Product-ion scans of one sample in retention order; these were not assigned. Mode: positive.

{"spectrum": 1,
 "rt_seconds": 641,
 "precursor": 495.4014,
 "MZ": [137.007, 153.004, 155.017, 171.014, 223.117, 336.801, 381.800, 391.305, 475.404, 495.401],
 "rel": [1934, 2179, 3699, 10000, 1494, 1129, 1228, 1024, 1400, 9897]}

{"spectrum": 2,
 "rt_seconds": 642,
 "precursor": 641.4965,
 "MZ": [133.085, 171.012, 256.242, 283.267, 433.289, 601.484, 638.551, 639.413, 639.488, 641.497],
 "rel": [174, 232, 205, 188, 214, 172, 455, 225, 899, 10000]}

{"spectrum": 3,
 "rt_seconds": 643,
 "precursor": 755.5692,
 "MZ": [149.135, 282.249, 307.264, 335.219, 615.463, 616.465, 752.498, 752.552, 753.540, 755.562],
 "rel": [384, 404, 1527, 400, 1029, 570, 586, 586, 1230, 10000]}

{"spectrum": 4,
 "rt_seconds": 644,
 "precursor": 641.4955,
 "MZ": [161.133, 281.249, 283.264, 311.288, 433.299, 638.427, 638.542, 639.437, 639.493, 641.495],
 "rel": [550, 560, 825, 555, 1183, 591, 1370, 1359, 2661, 10000]}

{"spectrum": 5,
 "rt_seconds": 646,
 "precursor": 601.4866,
 "MZ": [197.011, 213.007, 229.004, 231.015, 232.999, 247.013, 267.088, 598.476, 599.478, 601.483],
 "rel": [2612, 3542, 1840, 1175, 1265, 1609, 1110, 7544, 4207, 10000]}

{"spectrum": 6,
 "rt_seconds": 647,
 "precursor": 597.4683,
 "MZ": [213.006, 229.001, 231.015, 247.010, 267.091, 281.098, 433.301, 594.503, 595.456, 597.471],
 "rel": [660, 575, 375, 445, 365, 391, 958, 512, 2264, 10000]}

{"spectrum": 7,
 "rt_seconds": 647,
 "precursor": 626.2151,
 "MZ": [299.063, 355.070, 359.028, 478.990, 541.010, 559.018, 622.027, 623.032, 623.507, 624.034],
 "rel": [825, 667, 370, 402, 1176, 415, 764, 10000, 623, 3008]}

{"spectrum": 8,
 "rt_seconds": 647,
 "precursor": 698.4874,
 "MZ": [255.230, 307.260, 311.297, 695.522, 695.584, 696.448, 696.531, 696.571, 696.633, 698.486],
 "rel": [613, 790, 584, 1322, 1053, 575, 445, 895, 512, 10000]}

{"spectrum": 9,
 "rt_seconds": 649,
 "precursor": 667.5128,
 "MZ": [225.041, 239.095, 299.061, 311.291, 355.069, 359.029, 361.032, 665.497, 665.570, 667.513],
 "rel": [343, 362, 448, 363, 664, 1289, 345, 558, 551, 10000]}

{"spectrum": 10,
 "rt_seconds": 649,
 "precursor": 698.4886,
 "MZ": [173.152, 269.247, 270.255, 283.264, 307.265, 695.499, 695.570, 696.472, 696.581, 698.481],
 "rel": [966, 1628, 1472, 1334, 1813, 2365, 3560, 1224, 2190, 10000]}

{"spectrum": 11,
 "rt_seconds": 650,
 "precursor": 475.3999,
 "MZ": [137.008, 153.004, 155.019, 171.014, 172.013, 173.013, 223.119, 239.111, 391.306, 475.399],
 "rel": [1687, 2749, 3579, 10000, 1416, 1063, 2157, 1149, 1125, 1814]}

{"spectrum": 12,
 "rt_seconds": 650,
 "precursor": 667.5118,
 "MZ": [283.260, 307.258, 311.300, 355.070, 664.446, 664.523, 664.973, 665.504, 665.564, 667.512],
 "rel": [992, 975, 698, 487, 588, 544, 465, 2115, 1923, 10000]}

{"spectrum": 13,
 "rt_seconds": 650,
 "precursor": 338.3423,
 "MZ": [337.120, 338.285],
 "rel": [10000, 8789]}

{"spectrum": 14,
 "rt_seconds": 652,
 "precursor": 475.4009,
 "MZ": [137.008, 139.023, 153.004, 155.018, 171.014, 172.015, 223.119, 239.113, 391.305, 475.400],
 "rel": [2008, 699, 2051, 2676, 10000, 1378, 1058, 811, 851, 1202]}

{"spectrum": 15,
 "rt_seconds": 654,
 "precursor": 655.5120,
 "MZ": [263.238, 283.261, 307.264, 309.280, 640.597, 652.533, 653.542, 655.515],
 "rel": [684, 764, 1093, 516, 576, 1254, 1428, 10000]}

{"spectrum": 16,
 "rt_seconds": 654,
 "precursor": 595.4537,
 "MZ": [247.013, 309.326, 310.312, 311.315, 327.335, 433.304, 434.310, 592.505, 593.509, 595.456],
 "rel": [442, 334, 995, 359, 442, 819, 341, 359, 2866, 10000]}

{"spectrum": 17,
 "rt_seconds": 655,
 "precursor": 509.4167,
 "MZ": [226.215, 254.249, 282.281, 299.303, 310.314, 311.319, 394.406, 507.327, 509.421],
 "rel": [646, 1147, 1016, 308, 370, 470, 581, 377, 10000]}

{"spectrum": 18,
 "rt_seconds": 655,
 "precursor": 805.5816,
 "MZ": [245.231, 307.265, 308.264, 507.331, 508.336, 521.311, 801.612, 802.558, 803.562, 805.581],
 "rel": [316, 806, 331, 1198, 412, 595, 371, 901, 2976, 10000]}

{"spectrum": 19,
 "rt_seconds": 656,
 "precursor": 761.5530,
 "MZ": [263.236, 295.225, 307.260, 463.304, 477.284, 758.531, 759.000, 759.473, 759.546, 761.555],
 "rel": [1053, 1141, 1250, 1542, 1875, 999, 999, 2439, 6489, 10000]}

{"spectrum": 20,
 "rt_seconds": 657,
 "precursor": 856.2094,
 "MZ": [299.062, 301.059, 355.070, 356.071, 357.068, 358.069, 359.028, 361.028, 373.098, 856.207],
 "rel": [4503, 2923, 7522, 6060, 7943, 3667, 2871, 3324, 2892, 10000]}

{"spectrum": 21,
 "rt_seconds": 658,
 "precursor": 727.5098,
 "MZ": [115.113, 173.156, 307.261, 685.429, 724.494, 724.611, 724.979, 725.497, 725.555, 727.509],
 "rel": [486, 489, 519, 427, 1254, 492, 676, 906, 2710, 10000]}

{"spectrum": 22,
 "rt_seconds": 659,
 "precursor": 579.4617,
 "MZ": [95.088, 107.087, 325.077, 327.082, 343.088, 409.167, 576.466, 577.473, 577.878, 579.467],
 "rel": [643, 554, 1094, 1216, 690, 977, 1285, 4607, 519, 10000]}

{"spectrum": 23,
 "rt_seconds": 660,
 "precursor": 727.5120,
 "MZ": [203.139, 307.230, 307.262, 685.431, 724.487, 724.563, 724.988, 725.554, 725.997, 727.509],
 "rel": [432, 381, 901, 786, 717, 423, 841, 3906, 845, 10000]}

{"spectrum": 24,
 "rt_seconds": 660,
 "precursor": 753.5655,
 "MZ": [279.231, 283.263, 307.260, 333.203, 613.444, 614.449, 615.464, 617.478, 751.572, 753.564],
 "rel": [1154, 1823, 2269, 3108, 3374, 1412, 1406, 1273, 2239, 10000]}

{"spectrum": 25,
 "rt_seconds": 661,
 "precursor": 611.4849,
 "MZ": [283.267, 310.315, 327.343, 608.480, 608.530, 609.243, 609.339, 609.445, 609.512, 611.486],
 "rel": [385, 321, 314, 350, 560, 350, 6504, 1348, 1536, 10000]}

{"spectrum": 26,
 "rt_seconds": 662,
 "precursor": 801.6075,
 "MZ": [283.262, 284.272, 307.259, 507.332, 521.311, 661.499, 798.561, 799.487, 799.570, 801.605],
 "rel": [533, 442, 614, 611, 750, 439, 764, 724, 3870, 10000]}

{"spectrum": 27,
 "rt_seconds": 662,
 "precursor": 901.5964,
 "MZ": [307.263, 475.287, 533.329, 591.366, 649.410, 707.452, 765.493, 899.620, 900.096, 901.597],
 "rel": [942, 668, 440, 409, 542, 592, 452, 1064, 447, 10000]}

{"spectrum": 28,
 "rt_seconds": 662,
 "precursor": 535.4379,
 "MZ": [282.277, 299.062, 336.800, 354.813, 379.802, 381.805, 415.810, 426.800, 489.804, 535.433],
 "rel": [3936, 979, 1116, 979, 639, 1699, 578, 1313, 1379, 10000]}

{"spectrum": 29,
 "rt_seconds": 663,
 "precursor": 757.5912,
 "MZ": [307.258, 337.232, 477.285, 617.474, 618.484, 754.510, 754.565, 755.457, 755.574, 757.589],
 "rel": [569, 1024, 523, 1498, 989, 679, 1805, 687, 3835, 10000]}

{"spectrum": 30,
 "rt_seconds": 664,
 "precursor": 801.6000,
 "MZ": [133.085, 307.265, 447.307, 507.329, 753.571, 798.521, 798.579, 798.654, 799.022, 799.574],
 "rel": [802, 2019, 1225, 2503, 1143, 2067, 1653, 897, 1660, 10000]}

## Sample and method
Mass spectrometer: maXis
Study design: Untargeted metabolomics survey of fermented liquids, beverages and infant formulas from the Global FoodOmics project, extracted with ethanol. The runs cover many different food types with no treatment design; blanks and standard mixes are included.
Preparation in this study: Standard ethanol extraction; C18 reversed-phase UHPLC, Bruker maXis Impact QTOF, positive polarity LC-MS/MS.
Method: C18 RP-UHPLC, positive polarity, maXis Impact
Run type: standard
Material: standard mix
Title: GFOP - Food - Plate18 fermentedLQ
Accession: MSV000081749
